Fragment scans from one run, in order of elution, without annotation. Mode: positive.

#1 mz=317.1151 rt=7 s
59.060,3;
88.114,3;
98.975,6;
102.096,2;
121.105,3;
134.104,3;
154.932,5;
197.086,6;
197.104,3;
214.945,8;
234.084,4;
246.229,4;
256.964,87;
274.970,4;
282.248,6;
300.142,5;
300.191,3;
317.116,100

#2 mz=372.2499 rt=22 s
96.920,13;
112.892,14;
114.088,63;
210.143,21;
212.832,63;
227.168,86;
228.151,48;
265.834,23;
326.197,12;
327.191,12;
337.087,12;
337.133,32;
337.200,20;
354.193,11;
354.230,93;
355.099,85;
355.143,11;
355.204,100

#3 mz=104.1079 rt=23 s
58.067,51;
59.073,5;
60.082,64;
104.105,100

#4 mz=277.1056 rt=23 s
112.896,56;
136.940,3;
277.105,100

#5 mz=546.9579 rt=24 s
112.896,47;
136.940,17;
202.970,6;
218.943,9;
234.918,7;
268.831,35;
276.904,6;
284.804,9;
284.973,12;
292.877,100;
300.948,15;
308.852,12;
382.949,5;
448.812,73;
448.977,6;
464.787,13;
464.958,12;
546.956,26

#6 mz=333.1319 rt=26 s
136.940,100;
234.918,64;
333.135,36

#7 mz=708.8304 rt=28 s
136.939,14;
218.941,10;
218.960,2;
234.918,37;
251.027,4;
316.923,45;
332.895,54;
414.899,46;
430.875,12;
431.012,3;
512.789,5;
512.873,66;
528.851,13;
610.856,100;
610.979,4;
626.846,4;
648.787,3;
708.830,92

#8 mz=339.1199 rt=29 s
112.896,7;
114.893,3;
114.963,1;
136.937,2;
138.936,1;
158.996,3;
166.955,2;
209.058,4;
219.014,1;
241.119,2;
256.958,2;
265.043,1;
278.951,11;
279.014,2;
279.065,2;
293.134,1;
322.189,7;
339.124,100

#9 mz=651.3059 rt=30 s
265.131,44;
425.137,100;
651.307,29

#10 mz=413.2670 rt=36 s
88.113,28;
105.068,1;
293.186,1;
295.159,1;
322.151,1;
326.153,1;
326.173,1;
338.169,2;
353.211,1;
360.191,1;
378.182,1;
378.192,1;
378.207,5;
395.241,1;
396.176,1;
396.194,1;
396.233,19;
413.265,100

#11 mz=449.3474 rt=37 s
74.098,13;
133.065,1;
134.065,1;
293.185,1;
297.135,1;
298.129,1;
302.187,1;
351.103,1;
366.954,1;
375.071,1;
376.258,10;
414.293,1;
432.208,1;
449.349,100

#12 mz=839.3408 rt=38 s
425.136,28;
453.169,100;
463.365,34;
464.368,39;
839.339,23

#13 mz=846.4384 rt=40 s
119.085,9;
281.136,5;
415.211,100;
432.236,66;
460.413,3;
661.612,8;
846.445,46

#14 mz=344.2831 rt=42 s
85.028,9;
98.984,10;
152.060,2;
174.990,8;
215.028,3;
241.236,3;
250.999,8;
285.206,6;
287.255,2;
291.232,5;
295.187,2;
309.162,2;
309.243,8;
327.007,21;
327.078,43;
327.166,31;
327.250,2;
344.279,100

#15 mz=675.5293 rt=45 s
300.277,24;
300.775,1;
359.099,2;
376.258,13;
397.162,1;
437.193,8;
453.150,2;
460.408,9;
460.432,2;
486.429,5;
487.904,38;
488.402,3;
599.546,21;
600.557,2;
601.571,1;
658.468,1;
673.406,1;
675.526,100

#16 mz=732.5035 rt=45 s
318.300,100;
357.332,3;
398.243,6;
414.210,2;
415.223,2;
453.169,38;
454.173,40;
715.533,4

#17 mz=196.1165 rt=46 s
65.041,3;
77.040,11;
78.044,12;
93.034,3;
94.038,3;
95.051,24;
96.053,26;
113.952,4;
121.027,14;
122.032,27;
123.081,2;
124.084,5;
140.043,3;
149.060,7;
150.063,24;
154.976,5;
167.070,25;
168.074,100

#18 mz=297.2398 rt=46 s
109.104,5;
121.101,5;
123.122,6;
147.079,6;
149.023,100;
149.058,6;
150.026,96;
175.072,5;
205.080,5;
205.089,6;
206.088,31;
233.224,8;
237.185,5;
255.134,4;
261.183,4;
279.207,5;
279.230,25;
280.166,41

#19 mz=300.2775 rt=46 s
58.068,18;
119.085,1;
123.117,1;
140.142,20;
149.132,1;
165.089,1;
171.125,1;
209.152,7;
229.195,1;
235.167,7;
261.184,2;
263.734,6;
265.215,4;
275.199,4;
283.147,1;
283.185,1;
283.227,3;
300.278,100

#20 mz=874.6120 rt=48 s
460.414,100;
689.647,12;
874.620,52

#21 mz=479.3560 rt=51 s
59.062,1;
88.113,14;
300.275,1;
308.196,1;
337.108,1;
338.167,2;
374.232,1;
381.107,1;
392.257,4;
397.243,1;
419.123,1;
419.195,1;
419.216,1;
462.170,1;
462.195,1;
462.274,1;
462.345,1;
479.361,100

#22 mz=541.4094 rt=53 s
88.112,6;
107.051,1;
127.098,3;
135.079,2;
163.111,12;
209.137,2;
230.242,2;
262.981,2;
271.091,1;
292.202,37;
301.137,3;
454.311,17;
481.097,2;
483.167,1;
524.293,1;
524.385,2;
539.676,4;
541.411,100

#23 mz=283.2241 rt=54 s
57.078,48;
69.071,31;
114.964,73;
123.110,44;
135.082,31;
151.028,39;
171.021,49;
199.080,68;
223.170,32;
225.194,32;
227.071,32;
247.198,34;
251.168,59;
251.205,34;
265.216,100;
265.233,65;
266.182,78;
266.221,35

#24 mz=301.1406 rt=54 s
58.068,12;
59.072,1;
140.144,10;
141.147,4;
179.109,1;
180.978,1;
208.168,1;
209.152,3;
210.153,2;
235.167,3;
236.165,2;
240.231,3;
263.724,1;
264.235,4;
264.733,1;
275.198,2;
276.196,1;
301.142,100

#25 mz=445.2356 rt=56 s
59.063,16;
102.129,3;
103.086,3;
103.129,3;
220.980,3;
333.087,8;
348.306,3;
351.131,3;
400.989,4;
428.314,2;
429.082,3;
445.239,100

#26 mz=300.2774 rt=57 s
58.068,16;
139.071,1;
140.143,15;
171.126,1;
188.001,1;
205.207,1;
207.170,1;
209.150,6;
235.167,6;
261.181,3;
263.733,6;
265.215,3;
275.196,2;
282.249,1;
282.316,2;
283.181,2;
283.231,3;
300.278,100

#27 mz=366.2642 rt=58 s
88.113,100;
279.092,8;
348.283,3;
366.268,34

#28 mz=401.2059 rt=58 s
58.888,1;
59.062,48;
88.113,28;
89.114,6;
89.121,3;
175.112,2;
239.129,1;
240.125,2;
334.253,3;
341.094,3;
352.263,3;
366.262,2;
383.324,3;
384.223,2;
384.291,2;
401.206,100

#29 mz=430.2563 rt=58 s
59.065,2;
88.113,57;
115.074,9;
133.063,4;
165.163,2;
321.241,2;
331.240,4;
349.242,5;
350.331,2;
371.138,3;
377.304,4;
389.130,2;
395.254,2;
395.316,2;
413.206,4;
413.230,16;
413.330,3;
430.250,100

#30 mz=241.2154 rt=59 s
54.988,8;
67.054,3;
77.039,2;
85.039,3;
98.975,100;
109.102,3;
116.981,3;
140.003,54;
158.995,20;
159.032,18;
165.069,2;
180.980,21;
181.027,13;
200.017,5;
200.026,9;
200.063,11;
205.191,6;
223.203,7

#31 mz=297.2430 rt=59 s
107.085,4;
121.027,5;
135.078,8;
149.022,100;
149.092,7;
150.026,86;
162.132,3;
175.114,4;
196.919,2;
205.090,9;
206.089,26;
214.952,4;
243.200,2;
261.217,3;
261.233,3;
279.190,3;
279.229,24;
280.165,48

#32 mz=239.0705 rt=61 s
59.052,31;
83.086,16;
85.084,16;
95.083,14;
105.034,31;
123.115,13;
127.049,16;
137.094,15;
152.066,18;
155.041,11;
163.074,100;
197.087,12;
197.102,41;
197.152,37;
204.143,12;
204.158,17;
221.194,39;
239.068,13

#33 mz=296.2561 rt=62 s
121.028,3;
149.023,100;
205.085,19;
279.159,27;
296.255,33

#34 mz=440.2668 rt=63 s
57.074,14;
71.087,13;
88.115,5;
89.059,5;
99.004,7;
113.134,16;
117.017,6;
133.093,5;
180.979,52;
198.991,54;
283.174,14;
300.267,6;
300.781,20;
301.287,12;
311.120,17;
405.332,17;
423.238,73;
423.332,100

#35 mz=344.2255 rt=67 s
174.990,7;
205.118,5;
228.095,4;
249.189,4;
251.046,11;
255.230,6;
267.236,7;
277.213,6;
295.227,19;
309.232,5;
309.274,5;
326.213,8;
326.999,6;
327.079,100;
327.174,5;
327.199,7;
327.247,10;
344.225,24

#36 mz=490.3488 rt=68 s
88.115,2;
212.234,5;
279.157,3;
327.217,2;
361.204,2;
372.172,2;
405.148,9;
409.313,2;
429.191,2;
430.360,2;
431.211,1;
455.275,2;
458.384,4;
458.405,3;
473.294,3;
473.319,6;
473.341,3;
490.350,100

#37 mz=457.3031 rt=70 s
59.063,19;
71.057,1;
88.113,3;
102.129,2;
180.979,1;
191.159,1;
199.071,1;
229.121,1;
299.160,2;
300.273,1;
337.229,1;
397.156,1;
399.248,10;
440.254,1;
440.288,1;
457.301,100

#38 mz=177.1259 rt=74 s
54.989,7;
59.050,35;
98.974,100;
98.987,15;
107.050,48;
119.024,33;
119.089,74;
134.092,6;
134.987,18;
135.078,69;
135.967,18;
149.020,48;
158.978,25;
158.994,13;
159.036,92;
159.080,10

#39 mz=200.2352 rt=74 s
54.989,6;
57.075,2;
71.953,4;
98.975,100;
98.998,3;
140.002,24;
158.996,11;
159.033,10;
200.238,67

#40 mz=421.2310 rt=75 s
59.063,2;
143.120,2;
146.984,2;
203.046,2;
256.962,2;
321.135,2;
321.148,3;
326.036,1;
338.965,2;
361.144,2;
361.267,2;
364.290,2;
376.258,11;
386.280,1;
386.349,2;
403.358,3;
404.330,1;
421.235,100

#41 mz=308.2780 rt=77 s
57.071,2;
71.089,3;
85.103,3;
89.062,11;
133.087,9;
151.096,29;
163.112,2;
164.112,3;
248.212,2;
255.200,4;
280.261,2;
290.238,3;
291.159,4;
291.256,100;
308.279,37

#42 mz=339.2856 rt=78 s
121.028,9;
121.065,3;
133.063,3;
149.058,22;
149.100,3;
161.095,7;
175.111,3;
189.128,8;
217.124,5;
239.108,5;
241.167,4;
255.135,4;
256.964,12;
267.138,9;
283.150,4;
321.203,3;
321.282,8;
339.282,100

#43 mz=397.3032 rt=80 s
59.062,100;
88.110,26;
114.056,12;
119.031,17;
119.085,25;
121.028,51;
135.080,29;
149.027,7;
149.058,92;
151.147,14;
256.958,9;
314.891,20;
355.201,21;
362.248,21;
379.237,27;
379.285,82;
380.264,11;
380.300,49

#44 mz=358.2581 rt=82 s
193.120,14;
197.081,8;
221.115,18;
253.141,24;
256.964,43;
277.182,10;
281.212,42;
284.238,21;
285.238,26;
297.995,8;
309.206,100;
309.248,12;
317.037,12;
323.297,17;
341.092,87;
341.230,8;
341.299,8;
358.260,30

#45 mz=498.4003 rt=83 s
89.063,3;
133.087,9;
177.114,3;
184.074,29;
185.075,19;
186.078,7;
313.272,2;
327.202,13;
344.932,2;
372.961,6;
372.977,5;
397.156,4;
438.180,2;
445.388,3;
463.380,3;
480.347,2;
481.374,27;
498.402,100

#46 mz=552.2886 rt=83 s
120.964,5;
164.007,6;
274.278,3;
284.235,5;
367.285,100;
379.158,3;
389.272,5;
411.252,20;
439.202,2;
455.170,4;
463.207,5;
463.237,2;
494.250,2;
494.272,2;
509.221,21;
534.273,4;
535.252,5;
535.352,4

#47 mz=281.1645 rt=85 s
121.030,4;
123.030,4;
123.118,4;
149.023,60;
150.026,86;
151.027,100;
198.098,3;
205.091,3;
206.089,10;
207.089,21;
209.099,2;
263.230,2;
281.164,38

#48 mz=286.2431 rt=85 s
59.066,2;
88.111,2;
123.115,2;
183.114,3;
184.118,6;
185.123,7;
199.127,2;
233.190,5;
240.233,2;
251.200,6;
251.234,3;
256.197,5;
268.268,8;
268.295,3;
269.172,5;
269.208,10;
269.246,25;
286.245,100

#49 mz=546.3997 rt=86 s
89.061,6;
121.060,5;
125.000,4;
133.085,14;
149.096,4;
165.089,8;
177.110,7;
184.072,80;
207.997,5;
209.115,6;
247.206,12;
291.230,18;
335.262,9;
403.220,8;
403.240,18;
528.336,4;
529.372,100;
529.419,4

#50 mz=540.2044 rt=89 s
88.117,2;
133.089,1;
439.203,3;
538.467,3;
540.205,100

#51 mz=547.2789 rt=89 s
59.062,8;
89.059,2;
133.086,1;
165.091,2;
184.072,14;
185.074,3;
247.207,1;
248.212,1;
291.228,1;
292.230,5;
315.176,3;
335.268,2;
404.236,6;
487.301,2;
529.350,2;
529.374,3;
530.377,32;
547.280,100

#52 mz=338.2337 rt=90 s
59.063,100;
60.064,34;
60.083,20;
135.080,14;
150.100,5;
187.110,5;
215.151,5;
216.138,5;
222.127,7;
237.154,6;
255.138,8;
256.225,8;
279.092,21;
279.141,8;
296.204,6;
303.237,6;
321.259,13;
321.315,20

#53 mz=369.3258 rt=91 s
149.056,2;
165.067,2;
166.080,2;
171.117,11;
183.117,3;
211.078,1;
239.180,2;
243.050,2;
255.210,14;
261.063,2;
268.173,2;
279.072,2;
284.237,36;
312.272,34;
323.156,2;
327.076,2;
352.300,2;
369.327,100

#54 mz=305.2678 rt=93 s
69.070,26;
70.078,10;
71.088,11;
111.118,58;
112.119,45;
148.059,23;
151.097,13;
161.096,20;
186.110,23;
198.940,9;
199.153,13;
199.174,37;
200.173,100;
203.143,12;
263.158,14;
287.245,36;
288.213,28;
288.227,46

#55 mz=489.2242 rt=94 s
59.069,20;
105.070,100;
181.057,18;
357.295,88;
429.243,27

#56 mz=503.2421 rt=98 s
105.069,17;
119.046,9;
119.084,18;
133.088,5;
161.011,10;
164.007,10;
263.121,8;
314.272,8;
340.284,32;
362.266,10;
383.193,9;
406.358,14;
443.278,7;
444.270,17;
460.252,46;
486.273,5;
486.332,31;
503.245,100

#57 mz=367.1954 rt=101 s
88.112,16;
89.115,4;
97.965,1;
110.974,1;
149.023,1;
149.059,1;
152.012,1;
159.045,1;
179.037,1;
191.037,2;
192.047,1;
219.064,1;
219.082,1;
231.061,1;
311.127,1;
335.251,1;
349.308,1;
367.193,100

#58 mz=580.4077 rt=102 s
184.071,24;
301.140,35;
302.144,34;
504.362,2;
520.231,3;
522.353,100;
580.413,18

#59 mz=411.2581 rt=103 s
59.062,87;
71.065,8;
120.998,14;
123.077,11;
133.064,11;
133.095,11;
135.016,7;
233.161,5;
261.180,5;
293.177,49;
310.176,6;
325.203,11;
351.217,100;
375.331,12;
393.221,25;
393.320,47;
394.227,28;
394.366,13

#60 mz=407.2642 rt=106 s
87.053,11;
98.986,10;
129.101,24;
149.025,65;
155.010,100;
167.029,15;
215.140,10;
224.073,10;
243.178,24;
279.173,15;
337.222,10;
347.191,79;
347.327,13;
349.204,51;
372.263,27;
372.304,10;
389.334,48;
390.269,10

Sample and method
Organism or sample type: Mus musculus
Material: sciatic nerve
Time: 24 weeks of age
Treatment: high-fat diet, diet reversed to control
Strain: C57BL/6
Dataset: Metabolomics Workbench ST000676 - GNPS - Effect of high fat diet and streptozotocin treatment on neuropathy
